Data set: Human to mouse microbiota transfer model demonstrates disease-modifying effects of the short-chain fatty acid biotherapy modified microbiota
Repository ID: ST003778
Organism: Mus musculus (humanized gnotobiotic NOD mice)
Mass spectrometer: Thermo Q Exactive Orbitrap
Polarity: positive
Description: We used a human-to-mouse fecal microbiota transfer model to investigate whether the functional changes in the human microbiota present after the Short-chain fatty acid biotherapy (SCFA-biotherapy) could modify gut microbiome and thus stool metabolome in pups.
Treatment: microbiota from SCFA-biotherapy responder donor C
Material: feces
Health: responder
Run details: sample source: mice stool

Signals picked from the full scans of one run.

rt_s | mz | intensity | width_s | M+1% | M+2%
682 | 159.0768 | 1.5e6 | 18 | - | -
682 | 328.1517 | 1.4e6 | 15 | - | -
683 | 236.1141 | 3.3e6 | 30 | - | -
683 | 483.2467 | 1.3e6 | 14 | - | -
683 | 190.0715 | 1.2e6 | 26 | - | -
683 | 255.1084 | 1.1e6 | 24 | - | -
683 | 355.1493 | 1.0e6 | 14 | - | -
684 | 261.1812 | 3.9e6 | 15 | - | -
684 | 151.0622 | 2.9e6 | 14 | - | -
684 | 111.0554 | 2.5e6 | 16 | - | -
684 | 336.1921 | 2.1e6 | 19 | - | -
684 | 344.0926 | 1.4e6 | 17 | - | -
684 | 317.1346 | 1.3e6 | 56 | - | -
684 | 194.1029 | 1.1e6 | 32 | - | -
685 | 277.1178 | 4.2e6 | 17 | - | -
685 | 357.1643 | 2.9e6 | 31 | - | -
685 | 309.1080 | 2.0e6 | 19 | - | -
685 | 241.1072 | 1.8e6 | 19 | - | -
685 | 203.0923 | 1.1e6 | 31 | - | -
686 | 375.1587 | 2.1e6 | 31 | - | -
687 | 284.1335 | 1.8e6 | 17 | - | -
687 | 355.1629 | 1.3e6 | 33 | - | -
687 | 180.0871 | 1.1e6 | 26 | - | -
687 | 382.1978 | 1.0e6 | 43 | - | -
687 | 286.1413 | 2.9e6 | 26 | - | -
687 | 182.1027 | 2.4e6 | 14 | - | -
687 | 380.1559 | 2.0e6 | 31 | - | -
687 | 354.2026 | 1.3e6 | 24 | - | -
687 | 223.0828 | 1.1e6 | 17 | - | -
688 | 251.1396 | 2.7e6 | 16 | - | -
688 | 263.0895 | 1.9e6 | 16 | - | -
688 | 245.0636 | 1.6e6 | 23 | - | -
688 | 344.1335 | 1.2e6 | 10 | - | -
688 | 252.1232 | 1.0e6 | 16 | - | -
689 | 224.0922 | 4.2e6 | 31 | - | -
690 | 111.0442 | 5.5e6 | 23 | - | -
690 | 180.0772 | 3.3e6 | 15 | - | -
690 | 286.1058 | 3.1e6 | 12 | - | -
690 | 219.0865 | 2.9e6 | 31 | - | -
690 | 303.1383 | 2.9e6 | 28 | - | -
690 | 285.1576 | 2.6e6 | 16 | - | -
690 | 434.1659 | 2.1e6 | 49 | - | -
690 | 186.0878 | 2.1e6 | 19 | - | -
690 | 240.1090 | 1.2e6 | 24 | - | -
691 | 315.1180 | 2.6e6 | 23 | - | -
691 | 275.0743 | 1.9e6 | 17 | - | -
691 | 499.2036 | 1.1e6 | 53 | - | -
692 | 231.1342 | 2.2e6 | 19 | - | -
692 | 391.1878 | 2.0e6 | 16 | - | -
693 | 328.1706 | 3.5e6 | 32 | - | -
693 | 217.0689 | 3.0e6 | 26 | - | -
693 | 335.1342 | 1.5e6 | 17 | - | -
693 | 431.1779 | 1.5e6 | 28 | - | -
693 | 215.1396 | 1.3e6 | 26 | - | -
693 | 229.0817 | 1.2e6 | 27 | - | -
693 | 206.0665 | 1.2e6 | 26 | - | -
694 | 371.1583 | 1.1e6 | 46 | - | -
694 | 344.1677 | 1.1e6 | 36 | - | -
694 | 344.1473 | 1.0e6 | 37 | - | -
695 | 320.1630 | 3.5e6 | 16 | 25 | -
695 | 252.1085 | 2.4e6 | 26 | - | -
695 | 241.0823 | 1.8e6 | 20 | - | -
695 | 341.2630 | 1.5e6 | 51 | - | -
695 | 323.1244 | 1.2e6 | 46 | - | -
695 | 388.1218 | 1.1e6 | 40 | - | -
696 | 176.1287 | 3.0e6 | 14 | - | -
696 | 291.1064 | 2.5e6 | 33 | - | -
696 | 127.0729 | 1.3e6 | 13 | - | -
696 | 413.2188 | 1.2e6 | 13 | - | -
696 | 220.0820 | 1.2e6 | 44 | - | -
696 | 270.1458 | 1.1e6 | 62 | - | -
697 | 186.0767 | 4.8e6 | 24 | - | -
697 | 399.1780 | 1.9e6 | 41 | - | -
697 | 189.1534 | 1.5e6 | 14 | - | -
697 | 173.1289 | 1.5e6 | 13 | - | -
697 | 292.1280 | 1.3e6 | 20 | - | -
697 | 256.1298 | 4.0e6 | 36 | - | -
697 | 140.0821 | 3.6e6 | 15 | - | -
697 | 332.1325 | 1.9e6 | 21 | - | -
697 | 339.1184 | 1.2e6 | 6 | - | -
697 | 412.1464 | 1.1e6 | 25 | - | -
697 | 328.1019 | 1.0e6 | 19 | - | -
698 | 295.1654 | 4.9e6 | 16 | - | -
698 | 211.1062 | 3.8e6 | 16 | - | -
698 | 197.0927 | 2.6e6 | 21 | 24 | -
698 | 225.0872 | 1.9e6 | 31 | - | -
698 | 163.1162 | 1.8e6 | 16 | - | -
698 | 301.1389 | 1.6e6 | 37 | - | -
698 | 226.1186 | 1.1e6 | 56 | - | -
699 | 414.2026 | 4.1e6 | 16 | - | -
699 | 270.1092 | 1.7e6 | 23 | - | -
699 | 291.1340 | 1.6e6 | 17 | - | -
699 | 329.0845 | 1.5e6 | 57 | - | -
699 | 212.1036 | 1.0e6 | 16 | - | -
700 | 316.1381 | 1.7e6 | 17 | - | -
700 | 207.0869 | 1.3e6 | 48 | - | -
700 | 349.1604 | 1.3e6 | 25 | - | -
700 | 310.0910 | 1.2e6 | 28 | - | -
701 | 251.1030 | 4.7e6 | 21 | - | -
701 | 290.0865 | 2.7e6 | 21 | - | -
701 | 341.1342 | 1.8e6 | 21 | - | -
701 | 313.1034 | 1.6e6 | 25 | - | -
701 | 465.2717 | 1.1e6 | 21 | - | -
702 | 254.1142 | 1.8e6 | 23 | - | -
702 | 153.0550 | 1.0e6 | 34 | - | -
703 | 191.1288 | 1.5e6 | 16 | - | -
703 | 362.1443 | 1.0e6 | 46 | - | -
704 | 177.0875 | 4.7e6 | 18 | - | -
705 | 225.1161 | 2.0e6 | 16 | - | -
705 | 261.1286 | 1.2e6 | 31 | - | -
705 | 340.1526 | 1.2e6 | 13 | - | -
705 | 417.1880 | 1.0e6 | 38 | - | -
706 | 304.1388 | 2.8e6 | 62 | - | -
706 | 138.1029 | 1.6e6 | 21 | - | -
706 | 199.0702 | 1.6e6 | 14 | - | -
706 | 401.1674 | 1.4e6 | 56 | - | -
706 | 385.1722 | 1.3e6 | 14 | - | -
706 | 337.1237 | 1.2e6 | 14 | - | -
707 | 379.1978 | 3.8e6 | 15 | 38 | -
707 | 214.1080 | 3.1e6 | 26 | - | -
707 | 330.1157 | 3.1e6 | 67 | - | -
707 | 214.1192 | 2.3e6 | 21 | - | -
707 | 310.1762 | 1.7e6 | 12 | - | -
707 | 346.1615 | 1.4e6 | 25 | - | -
707 | 259.1406 | 1.1e6 | 17 | - | -
707 | 262.1653 | 1.1e6 | 63 | - | -
707 | 271.0928 | 1.1e6 | 14 | - | -
707 | 469.2674 | 1.0e6 | 21 | - | -
707 | 264.1088 | 5.7e6 | 53 | - | -
707 | 147.0767 | 1.5e6 | 26 | - | -
707 | 654.3092 | 1.2e6 | 24 | - | -
707 | 153.0663 | 1.1e6 | 17 | - | -
707 | 325.1762 | 1.1e6 | 66 | - | -
707 | 375.1393 | 1.0e6 | 29 | - | -
708 | 127.0504 | 1.3e6 | 22 | - | -
708 | 182.0565 | 1.2e6 | 16 | - | -
708 | 187.0587 | 1.2e6 | 46 | - | -
708 | 317.0841 | 1.0e6 | 79 | - | -
708 | 359.1586 | 1.0e6 | 34 | - | -
709 | 175.0719 | 4.0e6 | 17 | - | -
709 | 305.1237 | 2.7e6 | 14 | - | -
709 | 213.0877 | 2.4e6 | 19 | - | -
709 | 351.1762 | 1.9e6 | 18 | - | -
709 | 319.1505 | 1.4e6 | 44 | - | -
709 | 233.0637 | 1.2e6 | 19 | - | -
710 | 247.1292 | 4.5e6 | 26 | - | -
710 | 202.1191 | 3.1e6 | 17 | - | -
710 | 314.1444 | 1.4e6 | 31 | - | -
710 | 342.0802 | 1.1e6 | 26 | - | -
711 | 192.1236 | 3.4e6 | 17 | - | -
711 | 287.1370 | 2.6e6 | 15 | 20 | -
711 | 222.0547 | 2.1e6 | 15 | - | -
711 | 198.1243 | 2.0e6 | 15 | - | -
711 | 279.1081 | 1.2e6 | 22 | - | -
712 | 205.0825 | 3.3e6 | 35 | - | -
712 | 185.0926 | 1.5e6 | 31 | - | -
712 | 355.1499 | 1.2e6 | 11 | - | -
712 | 155.0108 | 1.1e6 | 15 | - | -
712 | 411.1748 | 1.0e6 | 8 | - | -
713 | 230.1392 | 4.8e6 | 23 | 20 | -
713 | 338.1366 | 1.3e6 | 11 | - | -
714 | 316.1022 | 2.2e6 | 21 | - | -
714 | 373.1603 | 1.6e6 | 26 | - | -
715 | 266.0756 | 5.5e6 | 16 | - | -
715 | 228.0984 | 4.4e6 | 22 | 14 | -
715 | 264.1449 | 1.8e6 | 32 | - | -
716 | 174.1130 | 4.6e6 | 23 | - | -
716 | 133.1167 | 3.9e6 | 66 | - | -
717 | 319.1003 | 3.6e6 | 57 | - | -
717 | 258.1337 | 2.7e6 | 19 | - | -
717 | 240.0734 | 2.1e6 | 18 | - | -
717 | 346.1118 | 1.3e6 | 43 | - | -
717 | 353.1459 | 1.1e6 | 21 | - | -
717 | 301.1525 | 1.0e6 | 24 | - | -
718 | 272.1357 | 1.5e6 | 23 | - | -
718 | 292.1033 | 4.4e6 | 67 | - | -
718 | 336.0671 | 2.4e6 | 25 | - | -
718 | 234.0437 | 1.4e6 | 19 | - | -
719 | 313.1529 | 3.3e6 | 19 | - | -
719 | 263.1120 | 1.8e6 | 14 | - | -
719 | 427.1834 | 1.5e6 | 15 | - | -
719 | 224.0560 | 1.4e6 | 14 | - | -
719 | 358.1626 | 1.4e6 | 26 | - | -
719 | 212.1287 | 1.1e6 | 20 | - | -
720 | 273.1074 | 3.5e6 | 56 | - | -
720 | 285.0545 | 2.8e6 | 15 | - | -
720 | 196.0719 | 1.3e6 | 14 | - | -
721 | 238.0714 | 4.7e6 | 32 | - | -
721 | 217.1553 | 3.1e6 | 16 | - | -
721 | 144.0770 | 2.9e6 | 14 | - | -
721 | 185.0564 | 1.6e6 | 16 | - | -
721 | 257.1615 | 1.1e6 | 15 | - | -
721 | 416.2622 | 1.1e6 | 12 | - | -
722 | 331.1292 | 1.6e6 | 12 | - | -
722 | 276.0711 | 1.5e6 | 17 | - | -
722 | 293.1497 | 1.2e6 | 21 | - | -
723 | 213.1239 | 4.5e6 | 22 | - | -
723 | 399.1855 | 2.1e6 | 20 | - | -
723 | 386.1494 | 1.3e6 | 23 | - | -
724 | 347.1247 | 2.4e6 | 30 | - | -
724 | 253.0820 | 1.4e6 | 25 | - | -
724 | 428.1791 | 1.2e6 | 17 | - | -
724 | 274.1767 | 1.1e6 | 15 | - | -
725 | 385.1235 | 1.1e6 | 21 | - | -
726 | 187.0719 | 4.6e6 | 16 | - | -
726 | 289.1759 | 4.4e6 | 15 | 14 | -
726 | 168.0659 | 3.5e6 | 16 | - | -
726 | 164.0460 | 1.8e6 | 20 | - | -
726 | 218.1392 | 1.4e6 | 29 | - | -
727 | 325.1008 | 5.1e6 | 20 | 16 | -
727 | 206.0450 | 2.6e6 | 35 | - | -
727 | 240.1433 | 1.5e6 | 17 | - | -
727 | 209.0927 | 1.2e6 | 16 | - | -
727 | 309.1437 | 1.1e6 | 22 | - | -
728 | 195.0247 | 1.2e6 | 14 | - | -
728 | 169.0612 | 1.0e6 | 16 | - | -
728 | 196.0611 | 2.7e6 | 43 | - | -
728 | 260.1972 | 1.7e6 | 18 | - | -
728 | 195.0769 | 1.1e6 | 14 | - | -
729 | 374.0412 | 2.4e6 | 16 | - | -
729 | 287.1605 | 2.1e6 | 20 | - | -
729 | 279.1320 | 1.7e6 | 20 | - | -
729 | 246.0613 | 1.4e6 | 18 | - | -
729 | 235.1081 | 1.3e6 | 14 | - | -
729 | 247.0797 | 1.2e6 | 69 | - | -
730 | 141.0662 | 5.1e6 | 16 | - | -
730 | 404.1663 | 1.4e6 | 31 | - | -
730 | 370.1724 | 1.1e6 | 17 | - | -
731 | 203.1032 | 5.2e6 | 22 | - | -
731 | 271.1410 | 3.8e6 | 17 | - | -
731 | 319.1330 | 2.3e6 | 27 | - | -
732 | 228.0333 | 2.3e6 | 25 | - | -
732 | 181.0977 | 1.6e6 | 21 | - | -
732 | 225.0740 | 1.5e6 | 26 | - | -
732 | 433.0394 | 1.4e6 | 50 | - | -
733 | 204.0982 | 1.5e6 | 40 | - | -
734 | 194.1030 | 1.8e6 | 27 | - | -
734 | 280.1044 | 1.5e6 | 45 | - | -
735 | 411.0573 | 4.1e6 | 51 | 16 | -
735 | 276.1076 | 2.5e6 | 24 | - | -
735 | 355.1625 | 1.5e6 | 21 | - | -
735 | 332.1706 | 1.4e6 | 16 | - | -
735 | 387.1082 | 1.3e6 | 11 | - | -
736 | 341.1472 | 2.4e6 | 16 | - | -
736 | 254.1501 | 2.3e6 | 15 | - | -
736 | 131.0899 | 1.9e6 | 16 | - | -
736 | 425.1768 | 1.7e6 | 13 | - | -
736 | 354.2026 | 1.0e6 | 27 | - | -
737 | 360.1651 | 2.2e6 | 39 | - | -
737 | 345.1297 | 1.2e6 | 39 | - | -
737 | 382.1978 | 1.0e6 | 33 | - | -
737 | 275.1240 | 5.0e6 | 80 | - | -
737 | 304.1529 | 3.9e6 | 25 | - | -
737 | 242.1141 | 3.6e6 | 42 | - | -
737 | 222.0770 | 1.7e6 | 26 | - | -
737 | 320.1346 | 1.5e6 | 35 | - | -
737 | 470.1878 | 1.1e6 | 25 | - | -
738 | 318.0814 | 5.3e6 | 21 | 12 | -
738 | 274.1402 | 5.2e6 | 18 | - | -
738 | 184.1085 | 2.4e6 | 19 | - | -
738 | 203.1396 | 1.5e6 | 17 | - | -
739 | 321.1154 | 1.3e6 | 31 | - | -
740 | 384.2131 | 1.1e6 | 21 | - | -
741 | 241.1299 | 5.7e6 | 15 | - | -
741 | 513.1015 | 5.6e6 | 15 | 22 | -
741 | 357.1786 | 5.1e6 | 20 | 23 | -
741 | 409.1816 | 1.7e6 | 16 | - | -
741 | 372.1961 | 1.7e6 | 17 | - | -
741 | 245.1499 | 1.5e6 | 32 | - | -
741 | 411.1382 | 1.1e6 | 41 | - | -
742 | 530.1283 | 3.1e6 | 16 | 21 | -
742 | 535.0836 | 2.9e6 | 16 | 29 | -
742 | 339.1542 | 2.6e6 | 16 | - | -
742 | 371.1434 | 2.2e6 | 28 | - | -
742 | 399.1782 | 2.1e6 | 25 | - | -
742 | 269.1501 | 2.1e6 | 17 | - | -
742 | 224.1286 | 1.9e6 | 19 | - | -
742 | 447.1592 | 1.5e6 | 17 | - | -
743 | 316.1516 | 1.1e6 | 14 | - | -
744 | 291.1554 | 4.1e6 | 47 | - | -
744 | 291.1190 | 2.2e6 | 27 | - | -
744 | 288.1922 | 1.3e6 | 13 | - | -
745 | 190.0717 | 1.7e6 | 25 | - | -
745 | 328.1388 | 1.2e6 | 14 | - | -
746 | 173.0562 | 2.4e6 | 15 | - | -
746 | 275.1605 | 1.4e6 | 21 | - | -
746 | 230.0642 | 1.4e6 | 21 | - | -
746 | 357.1416 | 1.1e6 | 41 | - | -
746 | 302.0858 | 1.1e6 | 28 | - | -
746 | 152.0765 | 1.1e6 | 13 | - | -
747 | 258.0974 | 5.9e6 | 34 | - | -
747 | 413.1547 | 2.5e6 | 22 | - | -
747 | 309.1297 | 1.5e6 | 14 | - | -
747 | 248.1496 | 1.3e6 | 16 | - | -
747 | 195.0382 | 1.3e6 | 14 | - | -
747 | 187.0585 | 1.1e6 | 24 | - | -
747 | 402.2399 | 1.0e6 | 54 | - | -
747 | 214.0716 | 3.9e6 | 55 | - | -
747 | 148.0971 | 3.8e6 | 23 | - | -
747 | 299.1213 | 3.7e6 | 24 | - | -
747 | 206.0664 | 3.3e6 | 15 | - | -
747 | 134.0814 | 3.1e6 | 13 | - | -
747 | 216.1235 | 2.9e6 | 14 | - | -
747 | 425.2402 | 2.8e6 | 16 | - | -
747 | 253.1551 | 2.6e6 | 16 | - | -
747 | 203.0534 | 1.6e6 | 19 | - | -
747 | 410.1672 | 1.6e6 | 44 | - | -
747 | 323.1605 | 1.6e6 | 13 | - | -
747 | 313.1521 | 1.3e6 | 12 | - | -
747 | 225.1347 | 1.2e6 | 20 | - | -
748 | 240.1234 | 4.2e6 | 15 | - | -
748 | 343.1628 | 2.9e6 | 22 | - | -
748 | 208.1185 | 2.5e6 | 22 | - | -
748 | 314.1716 | 1.9e6 | 15 | - | -
748 | 262.0926 | 1.9e6 | 25 | - | -
748 | 231.1707 | 1.3e6 | 11 | - | -
748 | 254.1238 | 1.2e6 | 46 | - | -
748 | 300.1206 | 1.1e6 | 51 | - | -
748 | 229.0818 | 1.0e6 | 21 | - | -
749 | 152.0570 | 4.3e6 | 19 | - | -
749 | 211.1062 | 3.2e6 | 18 | - | -
749 | 180.1024 | 1.4e6 | 9 | - | -
749 | 174.0391 | 1.1e6 | 13 | - | -
750 | 258.1338 | 4.4e6 | 20 | - | -
750 | 219.1175 | 1.7e6 | 17 | - | -
750 | 116.0372 | 1.6e6 | 9 | - | -
750 | 373.2095 | 1.2e6 | 14 | - | -
750 | 210.0628 | 1.1e6 | 16 | - | -
750 | 114.0664 | 1.1e6 | 33 | - | -
750 | 199.0713 | 1.0e6 | 19 | - | -
751 | 222.1340 | 4.9e6 | 15 | - | -
751 | 407.1663 | 3.5e6 | 15 | 20 | 24
751 | 348.0987 | 1.2e6 | 15 | - | -
752 | 329.1838 | 3.1e6 | 17 | - | -
752 | 244.1295 | 2.3e6 | 20 | - | -
752 | 173.0926 | 2.2e6 | 34 | - | -
752 | 295.0923 | 1.7e6 | 6 | - | -
752 | 366.1303 | 1.7e6 | 13 | - | -
752 | 439.1879 | 1.1e6 | 16 | - | -
752 | 234.1452 | 1.1e6 | 17 | - | -
753 | 147.1212 | 1.9e6 | 13 | - | -
753 | 219.1344 | 1.8e6 | 25 | - | -
753 | 333.1776 | 1.4e6 | 29 | - | -
754 | 171.1131 | 2.8e6 | 15 | - | -
754 | 353.1709 | 1.3e6 | 38 | - | -
754 | 282.0957 | 1.1e6 | 95 | - | -
755 | 475.3262 | 4.1e6 | 104 | - | -
755 | 116.1050 | 2.5e6 | 12 | - | -
755 | 359.1623 | 1.3e6 | 16 | - | -
755 | 167.0820 | 1.0e6 | 16 | - | -
756 | 268.0929 | 5.0e6 | 48 | 14 | -
756 | 246.0375 | 1.9e6 | 9 | - | -
756 | 273.0021 | 1.8e6 | 12 | - | -
757 | 292.1395 | 3.0e6 | 31 | - | -
757 | 175.0606 | 1.4e6 | 25 | - | -
757 | 217.1553 | 1.2e6 | 18 | - | -
757 | 339.1188 | 1.0e6 | 15 | - | -
757 | 138.0527 | 5.0e6 | 18 | - | -
757 | 117.0682 | 4.4e6 | 15 | - | -
757 | 327.1575 | 2.6e6 | 19 | - | -
757 | 224.0557 | 2.1e6 | 16 | - | -
757 | 427.2451 | 1.4e6 | 19 | - | -
757 | 229.1551 | 1.4e6 | 18 | - | -
757 | 116.0926 | 1.4e6 | 6 | - | -
757 | 168.0659 | 1.2e6 | 12 | - | -
757 | 323.1243 | 1.0e6 | 9 | - | -
758 | 176.1285 | 4.5e6 | 15 | - | -
758 | 289.1391 | 2.7e6 | 29 | - | -
758 | 200.0275 | 2.6e6 | 14 | - | -
758 | 177.0876 | 1.6e6 | 23 | - | -
759 | 284.0996 | 5.6e6 | 22 | - | -
759 | 383.1546 | 3.0e6 | 25 | - | -
759 | 200.1764 | 3.0e6 | 18 | - | -
759 | 171.0961 | 2.7e6 | 18 | - | -
759 | 162.0554 | 2.5e6 | 16 | - | -
759 | 160.0349 | 1.8e6 | 12 | - | -
759 | 363.1770 | 1.5e6 | 24 | - | -
759 | 195.1133 | 1.5e6 | 13 | - | -
759 | 149.0873 | 1.2e6 | 15 | - | -
759 | 188.1764 | 1.1e6 | 54 | - | -
760 | 196.0974 | 4.9e6 | 14 | - | -
760 | 224.0922 | 2.5e6 | 15 | - | -
760 | 354.0581 | 1.6e6 | 19 | - | -
760 | 331.1497 | 1.3e6 | 26 | - | -
761 | 310.1503 | 4.4e6 | 19 | - | -
761 | 476.3295 | 1.7e6 | 15 | - | -
761 | 306.0816 | 1.7e6 | 26 | - | -
761 | 390.1875 | 1.4e6 | 12 | - | -
762 | 345.1648 | 1.7e6 | 20 | - | -
762 | 240.1345 | 1.5e6 | 29 | - | -
763 | 340.1870 | 3.9e6 | 15 | 33 | -
763 | 116.1023 | 2.9e6 | 8 | - | -
763 | 247.0582 | 2.2e6 | 16 | - | -
763 | 247.1657 | 1.9e6 | 22 | - | -
763 | 379.1716 | 1.8e6 | 15 | - | -
763 | 357.1414 | 1.5e6 | 15 | - | -
763 | 381.1657 | 1.5e6 | 30 | - | -
764 | 259.0924 | 2.5e6 | 34 | - | -
764 | 295.1274 | 1.9e6 | 23 | - | -
764 | 306.1381 | 1.6e6 | 24 | - | -
